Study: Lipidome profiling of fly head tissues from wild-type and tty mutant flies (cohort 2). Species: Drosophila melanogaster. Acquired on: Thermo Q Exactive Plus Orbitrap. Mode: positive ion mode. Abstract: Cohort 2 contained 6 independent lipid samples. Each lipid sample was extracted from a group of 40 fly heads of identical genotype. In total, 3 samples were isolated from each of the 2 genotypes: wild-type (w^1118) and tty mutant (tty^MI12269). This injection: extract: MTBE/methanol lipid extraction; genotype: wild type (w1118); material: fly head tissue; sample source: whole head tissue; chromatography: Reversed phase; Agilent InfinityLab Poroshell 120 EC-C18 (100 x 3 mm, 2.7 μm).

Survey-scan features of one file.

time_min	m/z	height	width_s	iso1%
13.78	693.581	5.7e5	11	-
13.78	690.262	3.8e5	7	27
13.78	627.575	3.0e5	11	-
13.78	714.560	2.6e5	4	-
13.78	751.588	2.3e5	11	-
13.78	707.541	2.2e5	8	-
13.78	578.507	1.8e5	12	-
13.78	773.632	1.3e5	8	-
13.79	812.271	8.8e5	10	41
13.79	313.273	4.6e5	12	-
13.79	626.571	4.6e5	11	-
13.79	697.364	3.5e5	8	-
13.79	713.557	3.2e5	13	-
13.79	573.448	2.9e5	9	-
13.79	575.427	2.0e5	13	-
13.79	550.217	2.0e5	12	-
13.79	785.084	1.5e5	9	-
13.80	571.475	3.5e5	9	30
13.80	577.489	2.0e5	10	-
13.81	805.641	5.1e5	10	-
13.81	607.512	5.0e5	10	-
13.81	578.521	2.6e5	9	-
13.81	676.284	1.3e5	7	-
13.81	1099.907	7.7e5	8	75
13.81	611.464	5.3e5	9	50
13.81	706.538	4.5e5	12	-
13.81	796.581	3.1e5	10	-
13.81	824.555	2.5e5	12	-
13.81	603.509	1.9e5	5	-
13.81	314.276	1.6e5	6	-
13.81	441.297	1.4e5	5	-
13.81	548.525	1.4e5	5	-
13.82	523.462	5.5e5	9	-
13.82	569.381	2.9e5	9	-
13.82	533.456	1.3e5	12	-
13.83	577.505	2.5e5	7	-
13.83	541.538	1.4e5	9	-
13.84	570.472	8.1e5	13	-
13.84	545.496	3.5e5	9	-
13.84	725.556	1.7e5	12	-
13.85	810.587	7.9e5	10	-
13.85	831.657	7.7e5	13	-
13.85	770.604	7.6e5	10	43
13.85	1125.923	5.0e5	7	-
13.85	640.586	2.5e5	7	-
13.85	705.580	2.2e5	8	-
13.85	797.586	2.2e5	8	-
13.85	577.498	2.1e5	6	-
13.85	604.526	1.9e5	3	-
13.85	1127.929	1.8e5	9	-
13.85	887.720	1.5e5	12	-
13.85	783.512	1.5e5	16	-
13.85	825.559	1.3e5	14	-
13.86	549.449	2.8e5	8	-
13.86	672.332	1.9e5	11	-
13.86	873.704	1.6e5	8	-
13.86	397.382	1.3e5	7	-
13.87	890.584	1.2e5	11	-
13.87	604.514	1.6e5	4	-
13.87	717.580	1.4e5	7	-
13.88	544.493	8.5e5	11	-
13.88	845.673	6.8e5	14	56
13.88	589.470	6.6e5	12	-
13.88	603.534	5.3e5	11	-
13.88	312.261	4.2e5	7	-
13.88	652.587	4.0e5	12	51
13.88	596.488	3.9e5	12	-
13.88	1126.926	3.5e5	9	-
13.88	801.618	3.3e5	10	-
13.88	790.612	3.3e5	13	-
13.88	594.508	2.4e5	14	-
13.88	537.535	2.0e5	9	-
13.88	737.556	2.0e5	11	-
13.88	791.561	1.2e5	7	-
13.89	362.225	7.0e5	120	-
13.89	748.565	4.8e5	11	-
13.89	832.661	4.3e5	13	-
13.89	583.548	2.7e5	5	-
13.89	634.503	2.4e5	6	-
13.89	653.453	2.4e5	11	-
13.89	587.525	2.2e5	7	-
13.89	686.503	1.6e5	7	-
13.89	541.473	1.5e5	3	-
13.90	615.497	1.8e5	7	-
13.90	639.486	1.5e5	10	-
13.90	467.409	1.2e5	8	-
13.90	660.555	1.2e5	11	-
13.91	565.482	7.8e5	11	43
13.91	610.540	5.1e5	11	-
13.91	782.508	3.4e5	14	-
13.91	604.537	2.3e5	12	-
13.92	603.438	7.7e5	12	45
13.92	732.569	4.0e5	8	-
13.92	540.534	3.3e5	11	-
13.92	509.456	3.3e5	10	-
13.92	552.535	3.1e5	11	-
13.92	717.561	2.6e5	6	-
13.92	586.516	2.6e5	10	-
13.92	549.478	2.1e5	8	-
13.92	813.618	2.1e5	13	-
13.92	597.491	2.0e5	11	-
13.92	590.473	1.4e5	9	-
13.93	593.488	1.7e5	14	-
13.93	666.602	1.5e5	13	-
13.93	356.279	1.4e5	6	-
13.94	802.597	2.7e5	10	-
13.94	769.543	2.1e5	13	-
13.94	755.538	1.6e5	12	-
13.94	638.483	7.2e5	13	-
13.94	587.539	4.6e5	11	-
13.94	564.534	1.8e5	12	55
13.94	510.459	1.4e5	4	-
13.95	548.475	1.0e6	11	-
13.95	815.662	1.0e6	10	43
13.95	716.558	6.8e5	11	-
13.95	830.681	5.3e5	10	-
13.95	535.472	3.6e5	12	-
13.95	603.519	3.0e5	9	61
13.95	1152.942	2.8e5	7	44
13.95	502.446	2.1e5	4	-
13.95	603.501	1.9e5	3	-
13.95	773.524	1.8e5	12	-
13.95	608.467	1.8e5	8	-
13.95	807.552	1.7e5	10	-
13.95	754.573	1.5e5	6	-
13.95	553.538	1.4e5	6	-
13.95	755.619	1.2e5	8	-
13.96	716.577	9.9e5	13	-
13.96	687.200	3.0e5	10	42
13.96	784.513	1.3e5	12	-
13.96	315.174	1.2e5	11	-
13.97	788.516	3.6e5	16	43
13.97	585.518	3.1e5	13	-
13.97	611.543	2.8e5	9	-
13.97	1178.957	1.9e5	8	-
13.98	571.512	7.6e5	11	35
13.98	829.678	7.5e5	10	-
13.98	575.464	7.1e5	9	-
13.98	547.527	6.0e5	11	-
13.98	582.544	3.9e5	4	-
13.98	772.522	3.8e5	12	-
13.98	1151.939	3.5e5	9	-
13.98	678.543	2.5e5	10	51
13.98	637.559	2.0e5	8	-
13.98	683.349	1.9e5	9	-
13.98	831.683	1.4e5	5	-
13.98	912.265	1.2e5	8	-
13.98	594.943	1.2e5	15	-
13.99	752.545	1.1e6	10	21
13.99	800.615	4.6e5	20	-
13.99	727.544	4.3e5	8	-
13.99	812.615	3.6e5	11	-
13.99	578.550	1.9e5	4	-
13.99	592.501	1.9e5	9	-
13.99	619.504	1.5e5	10	-
14.00	892.339	4.0e5	9	26
14.00	803.600	1.9e5	10	-
14.00	430.888	1.2e5	21	-
14.00	587.518	3.0e5	6	-
14.00	536.475	1.6e5	12	-
14.00	588.542	1.4e5	10	-
14.01	726.540	1.0e6	8	-
14.01	686.199	7.8e5	11	-
14.01	573.488	7.5e5	13	41
14.01	629.453	5.9e5	9	49
14.01	636.556	4.8e5	6	-
14.01	897.295	4.4e5	9	-
14.01	720.600	4.3e5	7	-
14.01	778.615	3.8e5	7	49
14.01	747.607	3.3e5	8	-
14.01	1177.954	3.0e5	6	-
14.01	584.561	1.4e5	9	-
14.01	626.233	1.4e5	11	-
14.02	709.514	3.4e5	10	-
14.02	736.542	3.3e5	7	-
14.02	576.467	2.4e5	9	-
14.02	588.520	2.1e5	3	-
14.02	712.361	1.7e5	5	-
14.02	687.441	1.3e5	6	-
14.04	678.602	3.0e5	9	-
14.04	778.589	2.3e5	11	-
14.04	708.409	2.2e5	6	-
14.04	792.549	2.0e5	6	-
14.04	721.506	1.9e5	8	-
14.04	441.297	1.4e5	12	-
14.05	594.581	1.1e6	11	37
14.05	685.435	8.4e5	10	50
14.05	746.603	7.8e5	8	-
14.05	756.633	7.3e5	11	-
14.05	708.511	6.8e5	8	-
14.05	601.479	2.8e5	18	52
14.05	611.533	2.2e5	10	-
14.05	737.544	1.6e5	15	-
14.05	506.420	1.6e5	13	-
14.05	1180.025	1.5e5	4	-
14.06	721.557	7.3e5	12	-
14.06	624.235	5.5e5	9	42
14.06	591.498	4.6e5	7	-
14.06	598.452	1.6e5	15	-
14.06	768.586	1.3e5	11	-
